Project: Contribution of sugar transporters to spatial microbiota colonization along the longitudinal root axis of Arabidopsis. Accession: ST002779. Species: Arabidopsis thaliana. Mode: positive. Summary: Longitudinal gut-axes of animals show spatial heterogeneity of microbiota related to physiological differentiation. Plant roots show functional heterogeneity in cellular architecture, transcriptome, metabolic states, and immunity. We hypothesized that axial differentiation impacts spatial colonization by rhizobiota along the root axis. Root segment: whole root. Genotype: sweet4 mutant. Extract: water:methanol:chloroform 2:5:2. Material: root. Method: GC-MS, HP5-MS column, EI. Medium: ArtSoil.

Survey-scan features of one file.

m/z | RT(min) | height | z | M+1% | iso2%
189.1 | 21.40 | 6.1e3 | - | - | -
233.1 | 21.40 | 5.7e3 | 1 | 27 | 18
319.1 | 21.40 | 5.2e3 | - | - | -
159.0 | 21.40 | 5.1e3 | 1 | 17 | -
169.0 | 21.40 | 4.5e3 | - | - | -
173.0 | 21.40 | 4.3e3 | - | - | -
305.1 | 21.40 | 4.3e3 | - | - | -
243.1 | 21.40 | 4.0e3 | - | - | -
220.0 | 21.40 | 3.2e3 | - | - | -
229.1 | 21.40 | 3.1e3 | - | - | -
263.1 | 21.40 | 3.0e3 | 1 | 28 | -
138.0 | 21.40 | 2.9e3 | - | - | -
203.0 | 21.40 | 2.8e3 | - | - | -
271.1 | 21.40 | 2.4e3 | - | - | -
257.1 | 21.40 | 2.3e3 | - | - | -
320.1 | 21.40 | 2.2e3 | - | - | -
362.1 | 21.40 | 2.2e3 | - | - | -
155.0 | 21.40 | 2.2e3 | - | - | -
120.0 | 21.40 | 1.7e3 | - | - | -
306.1 | 21.40 | 1.6e3 | - | - | -
230.0 | 21.40 | 1.6e3 | - | - | -
313.0 | 21.40 | 1.6e3 | - | - | -
291.0 | 21.40 | 1.4e3 | - | - | -
307.0 | 21.40 | 1.3e3 | - | - | -
139.0 | 21.40 | 3.2e3 | - | - | -
143.0 | 21.40 | 2.8e3 | - | - | -
215.0 | 21.40 | 1.7e3 | - | - | -
245.0 | 21.41 | 1.3e3 | - | - | -
400.9 | 21.46 | 1.7e3 | 1 | 39 | -
429.1 | 21.46 | 1.1e4 | 1 | 45 | 30
295.1 | 21.46 | 6.5e3 | 1 | 27 | 26
369.1 | 21.46 | 2.6e3 | 1 | 40 | 28
342.0 | 21.46 | 2.4e3 | - | - | -
415.0 | 21.46 | 2.1e3 | 1 | 42 | -
325.0 | 21.46 | 1.8e3 | 1 | 33 | -
503.1 | 21.47 | 4.3e3 | 1 | 42 | -
505.1 | 21.47 | 1.4e3 | 1 | 47 | -
297.1 | 21.60 | 3.7e3 | 1 | 33 | -
229.0 | 21.60 | 1.5e3 | - | - | -
137.0 | 21.60 | 5.4e3 | - | - | -
257.0 | 21.60 | 2.6e3 | - | - | -
220.0 | 21.60 | 2.4e3 | - | - | -
239.1 | 21.61 | 6.3e3 | 1 | 22 | 21
357.1 | 21.61 | 5.5e3 | 1 | 31 | 14
189.0 | 21.61 | 4.9e3 | - | - | -
361.2 | 21.61 | 3.9e3 | 1 | 38 | 28
173.0 | 21.61 | 1.6e3 | - | - | -
174.9 | 21.61 | 1.6e3 | - | - | -
333.1 | 21.61 | 1.4e3 | - | - | -
118.0 | 21.61 | 1.3e3 | - | - | -
243.1 | 21.61 | 3.7e3 | - | - | -
169.0 | 21.61 | 3.4e3 | - | - | -
159.0 | 21.61 | 3.1e3 | - | - | -
203.0 | 21.61 | 2.6e3 | - | - | -
106.0 | 21.61 | 1.8e3 | - | - | -
136.0 | 21.61 | 1.6e3 | - | - | -
138.0 | 21.61 | 1.6e3 | - | - | -
158.0 | 21.61 | 1.5e3 | - | - | -
139.0 | 21.61 | 1.5e3 | - | - | -
313.0 | 21.61 | 1.3e3 | - | - | -
103.0 | 21.61 | 1.2e4 | - | - | -
157.0 | 21.61 | 3.4e3 | - | - | -
233.1 | 21.61 | 3.2e3 | - | - | -
271.0 | 21.61 | 2.2e3 | - | - | -
190.0 | 21.61 | 1.9e3 | - | - | -
170.0 | 21.61 | 1.4e3 | - | - | -
218.1 | 21.62 | 1.2e4 | - | - | -
219.1 | 21.62 | 6.1e3 | - | - | -
231.1 | 21.62 | 3.4e3 | - | - | -
259.1 | 21.62 | 2.1e3 | - | - | -
232.1 | 21.62 | 2.0e3 | - | - | -
215.0 | 21.62 | 1.4e3 | - | - | -
317.1 | 21.62 | 1.3e3 | - | - | -
305.1 | 21.62 | 6.5e3 | - | - | -
230.1 | 21.62 | 4.5e3 | - | - | -
197.0 | 21.62 | 3.5e3 | 1 | 24 | -
293.1 | 21.62 | 3.4e3 | - | - | -
343.1 | 21.62 | 3.2e3 | - | - | -
320.1 | 21.62 | 2.4e3 | - | - | -
199.0 | 21.62 | 2.2e3 | - | - | -
245.0 | 21.62 | 1.8e3 | - | - | -
307.1 | 21.62 | 1.3e3 | - | - | -
318.1 | 21.62 | 8.0e3 | - | - | -
433.2 | 21.62 | 7.0e3 | 1 | 38 | 23
289.1 | 21.62 | 6.4e3 | 1 | 30 | -
319.1 | 21.62 | 5.3e3 | - | - | -
143.0 | 21.62 | 2.9e3 | - | - | -
306.1 | 21.62 | 2.4e3 | - | - | -
291.1 | 21.62 | 2.1e3 | - | - | -
273.0 | 21.62 | 1.8e3 | 1 | 32 | 29
171.0 | 21.62 | 1.8e3 | - | - | -
246.0 | 21.62 | 1.7e3 | - | - | -
593.3 | 21.62 | 1.6e3 | - | - | -
345.1 | 21.62 | 1.5e3 | - | - | -
142.0 | 21.62 | 1.4e3 | - | - | -
451.2 | 21.62 | 1.3e3 | 1 | 36 | -
216.0 | 21.62 | 1.3e3 | - | - | -
344.1 | 21.63 | 1.4e3 | - | - | -
569.3 | 21.63 | 1.3e3 | - | - | -
297.1 | 21.67 | 2.2e3 | - | - | -
227.0 | 21.70 | 1.5e3 | - | - | -
206.0 | 21.79 | 1.7e3 | - | - | -
295.0 | 21.83 | 1.4e3 | - | - | -
145.0 | 21.94 | 2.2e3 | - | - | -
203.1 | 21.94 | 4.4e3 | - | - | -
89.0 | 21.94 | 3.8e3 | - | - | -
101.0 | 21.94 | 3.7e3 | - | - | -
251.0 | 21.94 | 2.2e3 | - | - | -
189.9 | 21.94 | 2.1e3 | - | - | -
201.0 | 21.94 | 1.9e3 | - | - | -
153.0 | 21.94 | 1.8e3 | - | - | -
159.0 | 21.94 | 1.8e3 | - | - | -
139.1 | 21.94 | 1.7e3 | - | - | -
347.1 | 21.94 | 1.3e3 | - | - | -
117.0 | 21.94 | 1.0e4 | - | - | -
319.1 | 21.94 | 8.1e3 | - | - | -
189.0 | 21.94 | 6.9e3 | - | - | -
231.1 | 21.94 | 6.1e3 | - | - | -
130.0 | 21.94 | 5.6e3 | - | - | -
293.1 | 21.94 | 5.1e3 | - | - | -
294.1 | 21.94 | 4.7e3 | - | - | -
143.0 | 21.94 | 4.6e3 | - | - | -
116.0 | 21.94 | 3.5e3 | - | - | -
233.1 | 21.94 | 2.9e3 | - | - | -
220.0 | 21.94 | 2.7e3 | - | - | -
252.0 | 21.94 | 2.7e3 | - | - | -
241.1 | 21.94 | 2.6e3 | - | - | -
259.1 | 21.94 | 2.3e3 | - | - | -
234.0 | 21.94 | 2.2e3 | - | - | -
291.1 | 21.94 | 2.2e3 | - | - | -
247.0 | 21.94 | 2.2e3 | - | - | -
118.0 | 21.94 | 1.9e3 | - | - | -
215.0 | 21.94 | 1.9e3 | - | - | -
317.1 | 21.94 | 1.9e3 | - | - | -
141.0 | 21.94 | 1.8e3 | - | - | -
88.0 | 21.94 | 1.8e3 | - | - | -
187.0 | 21.94 | 1.7e3 | - | - | -
345.1 | 21.94 | 1.6e3 | - | - | -
175.0 | 21.94 | 1.6e3 | - | - | -
391.1 | 21.94 | 1.6e3 | 1 | 38 | -
289.1 | 21.94 | 1.5e3 | - | - | -
309.1 | 21.95 | 1.0e4 | 1 | 29 | 18
331.1 | 21.95 | 9.2e3 | - | - | -
245.1 | 21.95 | 7.0e3 | 1 | 23 | -
232.1 | 21.95 | 6.3e3 | - | - | -
229.1 | 21.95 | 6.3e3 | - | - | -
157.0 | 21.95 | 5.6e3 | - | - | -
235.1 | 21.95 | 5.4e3 | - | - | -
155.1 | 21.95 | 4.5e3 | - | - | -
236.1 | 21.95 | 4.0e3 | - | - | -
332.1 | 21.95 | 3.5e3 | - | - | -
320.1 | 21.95 | 3.2e3 | - | - | -
257.1 | 21.95 | 3.0e3 | - | - | -
161.0 | 21.95 | 2.9e3 | - | - | -
237.1 | 21.95 | 2.8e3 | - | - | -
249.0 | 21.95 | 2.6e3 | - | - | -
162.0 | 21.95 | 2.3e3 | - | - | -
333.1 | 21.95 | 2.3e3 | 1 | 31 | 30
183.0 | 21.95 | 2.0e3 | - | - | -
321.1 | 21.95 | 1.7e3 | 1 | 33 | -
181.0 | 21.95 | 1.7e3 | - | - | -
158.0 | 21.95 | 1.7e3 | - | - | -
323.1 | 21.95 | 1.6e3 | - | - | -
301.0 | 21.95 | 1.6e3 | - | - | -
227.0 | 21.95 | 1.6e3 | - | - | -
199.0 | 21.95 | 1.4e3 | - | - | -
164.0 | 21.99 | 1.3e3 | - | - | -
230.1 | 21.99 | 7.7e3 | - | - | -
305.1 | 21.99 | 7.0e3 | - | - | -
265.0 | 21.99 | 5.5e3 | 1 | 28 | -
306.1 | 21.99 | 3.2e3 | - | - | -
291.1 | 21.99 | 2.1e3 | - | - | -
433.2 | 21.99 | 6.3e3 | 1 | 37 | 30
318.1 | 21.99 | 5.9e3 | - | - | -
319.1 | 21.99 | 5.5e3 | - | - | -
293.1 | 21.99 | 4.2e3 | 1 | 25 | -
320.1 | 21.99 | 2.2e3 | - | - | -
307.1 | 21.99 | 1.8e3 | - | - | -
344.1 | 21.99 | 1.5e3 | - | - | -
523.2 | 21.99 | 1.7e3 | 1 | 50 | 29
342.0 | 22.14 | 2.7e3 | - | - | -
450.2 | 22.14 | 1.7e3 | - | - | -
354.2 | 22.14 | 6.5e3 | - | - | -
296.0 | 22.14 | 2.1e3 | - | - | -
505.1 | 22.14 | 1.6e3 | - | - | -
429.1 | 22.15 | 1.1e4 | 1 | 45 | 29
295.1 | 22.15 | 6.2e3 | - | - | -
97.0 | 22.15 | 4.5e3 | - | - | -
400.9 | 22.15 | 2.0e3 | 1 | 36 | -
339.0 | 22.15 | 1.8e3 | - | - | -
235.0 | 22.15 | 1.5e3 | - | - | -
370.1 | 22.15 | 1.3e3 | - | - | -
356.1 | 22.15 | 6.9e3 | - | - | -
357.1 | 22.15 | 4.9e3 | 1 | 25 | -
503.2 | 22.15 | 3.5e3 | 1 | 51 | -
415.0 | 22.15 | 2.3e3 | - | - | -
297.0 | 22.15 | 1.4e3 | - | - | -
369.1 | 22.15 | 3.0e3 | - | - | -
279.0 | 22.16 | 1.3e3 | - | - | -
229.0 | 22.17 | 1.4e3 | - | - | -
271.1 | 22.18 | 3.7e3 | 1 | 26 | -
319.1 | 22.18 | 2.4e3 | - | - | -
245.0 | 22.18 | 1.4e3 | - | - | -
169.0 | 22.18 | 8.4e3 | 1 | 17 | 14
243.0 | 22.18 | 4.0e3 | 1 | 29 | -
230.1 | 22.18 | 3.9e3 | - | - | -
299.0 | 22.18 | 3.6e3 | 1 | 27 | 25
231.0 | 22.18 | 2.6e3 | - | - | -
258.0 | 22.18 | 2.2e3 | - | - | -
315.1 | 22.19 | 5.7e3 | 1 | 33 | 24
259.0 | 22.19 | 1.7e3 | - | - | -
211.0 | 22.19 | 1.6e3 | - | - | -
156.1 | 22.25 | 1.5e3 | - | - | -
251.0 | 22.30 | 1.3e3 | - | - | -
467.4 | 22.31 | 1.6e3 | - | - | -
316.0 | 22.41 | 1.5e3 | - | - | -
450.2 | 22.42 | 1.8e3 | 1 | 38 | 27
361.1 | 22.42 | 1.5e3 | - | - | -
378.1 | 22.42 | 2.1e3 | - | - | -
155.1 | 22.50 | 1.4e3 | - | - | -
455.4 | 22.53 | 2.0e3 | - | - | -
297.0 | 22.54 | 1.3e3 | - | - | -
295.0 | 22.56 | 1.5e3 | - | - | -
403.0 | 22.58 | 1.3e3 | - | - | -
361.1 | 22.64 | 1.8e3 | - | - | -
190.0 | 22.67 | 1.6e3 | - | - | -
236.0 | 22.69 | 1.4e3 | - | - | -
361.2 | 22.74 | 8.2e3 | 1 | 32 | 21
264.0 | 22.74 | 3.6e3 | - | - | -
450.2 | 22.74 | 1.5e3 | - | - | -
319.1 | 22.74 | 1.4e3 | - | - | -
243.1 | 22.75 | 3.0e3 | - | - | -
206.1 | 22.75 | 1.6e3 | - | - | -
104.0 | 22.75 | 1.4e3 | - | - | -
231.0 | 22.75 | 1.4e3 | - | - | -
169.0 | 22.75 | 3.5e3 | - | - | -
271.1 | 22.75 | 2.7e3 | 1 | 31 | -
232.1 | 22.75 | 2.2e3 | - | - | -
156.9 | 22.75 | 1.5e3 | - | - | -
229.0 | 22.75 | 1.4e3 | - | - | -
305.1 | 22.75 | 1.3e3 | - | - | -
155.0 | 22.75 | 2.2e3 | - | - | -
227.0 | 22.75 | 1.3e3 | - | - | -
158.0 | 22.77 | 1.3e3 | - | - | -
63.0 | 22.78 | 1.8e3 | - | - | -
232.1 | 22.85 | 2.4e3 | - | - | -
233.0 | 22.85 | 1.2e3 | - | - | -
355.1 | 22.87 | 1.0e4 | 1 | 36 | -
429.1 | 22.87 | 7.1e3 | - | - | -
295.1 | 22.87 | 4.0e3 | 1 | 29 | 29
430.1 | 22.87 | 3.4e3 | - | - | -
431.1 | 22.87 | 2.4e3 | 1 | 33 | 18
503.1 | 22.87 | 2.3e3 | 1 | 46 | -
357.0 | 22.87 | 3.2e3 | 1 | 30 | -
415.0 | 22.87 | 1.3e3 | - | - | -
403.0 | 22.88 | 1.5e3 | - | - | -
369.1 | 22.88 | 1.6e3 | - | - | -
156.9 | 22.90 | 1.3e3 | - | - | -
487.1 | 23.03 | 2.2e3 | 1 | 45 | -
206.0 | 23.05 | 1.5e3 | - | - | -
482.4 | 23.14 | 2.1e3 | 1 | 37 | -
297.1 | 23.20 | 7.6e3 | 1 | 32 | -
233.1 | 23.20 | 1.5e3 | - | - | -
232.0 | 23.20 | 4.5e3 | - | - | -
231.0 | 23.21 | 1.4e3 | - | - | -
164.0 | 23.31 | 1.4e3 | - | - | -
155.0 | 23.31 | 2.7e3 | - | - | -
199.1 | 23.31 | 2.0e3 | - | - | -
245.1 | 23.31 | 1.5e3 | - | - | -
107.1 | 23.32 | 8.5e3 | - | - | -
81.1 | 23.32 | 7.9e3 | - | - | -
255.1 | 23.32 | 7.5e3 | 1 | 24 | -
105.0 | 23.32 | 6.7e3 | - | - | -
130.0 | 23.32 | 6.4e3 | - | - | -
161.1 | 23.32 | 6.1e3 | - | - | -
71.1 | 23.32 | 6.1e3 | - | - | -
120.0 | 23.32 | 4.2e3 | - | - | -
173.1 | 23.32 | 3.8e3 | - | - | -
157.0 | 23.32 | 3.4e3 | - | - | -
125.1 | 23.32 | 2.7e3 | - | - | -
144.1 | 23.32 | 2.5e3 | - | - | -
151.0 | 23.32 | 2.4e3 | - | - | -
158.0 | 23.32 | 2.1e3 | - | - | -
201.1 | 23.32 | 1.9e3 | - | - | -
174.0 | 23.32 | 1.7e3 | - | - | -
95.1 | 23.32 | 9.3e3 | - | - | -
119.0 | 23.32 | 8.9e3 | - | - | -
367.3 | 23.32 | 8.7e3 | 1 | 31 | 10
121.1 | 23.32 | 8.3e3 | - | - | -
109.1 | 23.32 | 6.3e3 | - | - | -
163.1 | 23.32 | 5.8e3 | - | - | -
93.0 | 23.32 | 4.9e3 | - | - | -
261.2 | 23.32 | 4.8e3 | 1 | 25 | -
143.1 | 23.32 | 4.8e3 | - | - | -
160.1 | 23.32 | 3.9e3 | - | - | -
203.1 | 23.32 | 3.5e3 | - | - | -
213.1 | 23.32 | 3.2e3 | - | - | -
137.0 | 23.32 | 3.1e3 | - | - | -
175.1 | 23.32 | 2.3e3 | - | - | -
158.1 | 23.32 | 2.2e3 | - | - | -
122.1 | 23.32 | 2.0e3 | - | - | -
136.0 | 23.32 | 1.9e3 | - | - | -
162.0 | 23.32 | 1.9e3 | - | - | -
118.0 | 23.32 | 1.8e3 | - | - | -
247.1 | 23.32 | 1.7e3 | - | - | -
185.0 | 23.32 | 1.7e3 | - | - | -
214.1 | 23.32 | 1.6e3 | - | - | -
94.0 | 23.32 | 1.6e3 | - | - | -
260.1 | 23.32 | 1.4e3 | - | - | -
472.4 | 23.32 | 7.7e3 | 1 | 39 | 13
145.1 | 23.32 | 7.7e3 | - | - | -
159.1 | 23.32 | 7.0e3 | - | - | -
342.3 | 23.32 | 6.0e3 | - | - | -
123.0 | 23.32 | 3.8e3 | - | - | -
146.1 | 23.32 | 3.7e3 | - | - | -
111.1 | 23.32 | 3.4e3 | - | - | -
189.0 | 23.32 | 3.4e3 | - | - | -
215.1 | 23.32 | 2.9e3 | - | - | -
457.4 | 23.32 | 2.5e3 | 1 | 33 | 18
289.2 | 23.32 | 2.0e3 | 1 | 30 | -
171.0 | 23.32 | 1.8e3 | - | - | -
340.2 | 23.32 | 1.6e3 | - | - | -
108.1 | 23.33 | 2.1e3 | - | - | -
187.1 | 23.33 | 2.0e3 | - | - | -
229.1 | 23.33 | 1.8e3 | - | - | -
227.1 | 23.33 | 1.4e3 | - | - | -
220.1 | 23.33 | 1.3e3 | - | - | -
259.1 | 23.33 | 2.9e3 | - | - | -
233.1 | 23.33 | 2.5e3 | - | - | -
271.0 | 23.33 | 1.8e3 | - | - | -
104.0 | 23.33 | 1.6e3 | - | - | -
230.1 | 23.33 | 1.5e3 | - | - | -
273.1 | 23.33 | 1.4e3 | - | - | -
257.1 | 23.33 | 7.1e3 | - | - | -
258.1 | 23.33 | 5.9e3 | - | - | -
243.1 | 23.33 | 3.0e3 | 1 | 27 | -
169.0 | 23.33 | 2.5e3 | - | - | -
231.1 | 23.33 | 1.6e3 | - | - | -
232.1 | 23.34 | 5.2e3 | - | - | -
361.2 | 23.34 | 3.6e3 | 1 | 38 | 29
206.1 | 23.37 | 1.3e3 | - | - | -
295.0 | 23.38 | 1.3e3 | - | - | -
181.0 | 23.51 | 1.6e3 | - | - | -
162.1 | 23.51 | 1.4e3 | - | - | -
119.1 | 23.51 | 1.1e4 | - | - | -
97.1 | 23.51 | 9.8e3 | - | - | -
107.1 | 23.51 | 8.2e3 | - | - | -
130.0 | 23.51 | 5.4e3 | - | - | -
157.0 | 23.51 | 4.0e3 | - | - | -
146.1 | 23.51 | 3.5e3 | - | - | -
137.1 | 23.51 | 3.2e3 | - | - | -
160.1 | 23.51 | 2.8e3 | - | - | -
94.0 | 23.51 | 2.0e3 | - | - | -
227.1 | 23.51 | 2.0e3 | - | - | -
214.1 | 23.51 | 1.7e3 | - | - | -
353.3 | 23.51 | 1.6e3 | - | - | -
225.1 | 23.51 | 1.6e3 | - | - | -
178.0 | 23.51 | 1.6e3 | - | - | -
240.1 | 23.51 | 1.4e3 | - | - | -
145.1 | 23.51 | 9.8e3 | - | - | -
159.1 | 23.51 | 9.8e3 | - | - | -
95.1 | 23.51 | 8.5e3 | - | - | -
105.0 | 23.51 | 7.7e3 | - | - | -
355.2 | 23.51 | 7.5e3 | 1 | 28 | -
93.1 | 23.51 | 6.7e3 | - | - | -
67.0 | 23.51 | 6.5e3 | - | - | -
109.1 | 23.51 | 6.2e3 | - | - | -
139.1 | 23.51 | 6.1e3 | - | - | -
215.1 | 23.51 | 6.0e3 | 1 | 24 | -
121.1 | 23.51 | 5.8e3 | - | - | -
123.1 | 23.51 | 4.1e3 | - | - | -
211.1 | 23.51 | 3.5e3 | - | - | -
158.0 | 23.51 | 3.3e3 | - | - | -
189.1 | 23.51 | 3.1e3 | - | - | -
171.1 | 23.51 | 2.7e3 | - | - | -
185.1 | 23.51 | 2.5e3 | - | - | -
228.1 | 23.51 | 2.5e3 | - | - | -
187.1 | 23.51 | 2.4e3 | - | - | -
175.1 | 23.51 | 2.4e3 | - | - | -
201.1 | 23.51 | 2.2e3 | - | - | -
108.0 | 23.51 | 2.2e3 | - | - | -
243.1 | 23.51 | 2.1e3 | - | - | -
144.0 | 23.51 | 1.9e3 | - | - | -
196.0 | 23.51 | 1.6e3 | - | - | -
122.0 | 23.51 | 1.6e3 | - | - | -
330.1 | 23.51 | 1.6e3 | - | - | -
273.2 | 23.51 | 1.5e3 | 1 | 29 | -
183.0 | 23.51 | 1.5e3 | - | - | -
245.1 | 23.51 | 1.3e3 | - | - | -
91.0 | 23.52 | 6.5e3 | - | - | -
351.3 | 23.52 | 5.9e3 | - | - | -
213.1 | 23.52 | 5.7e3 | - | - | -
161.1 | 23.52 | 5.7e3 | - | - | -
379.3 | 23.52 | 5.5e3 | 1 | 32 | 10
143.1 | 23.52 | 5.1e3 | - | - | -
343.1 | 23.52 | 4.8e3 | - | - | -
173.1 | 23.52 | 4.2e3 | - | - | -
354.3 | 23.52 | 3.8e3 | - | - | -
199.1 | 23.52 | 3.4e3 | - | - | -
155.0 | 23.52 | 3.1e3 | - | - | -
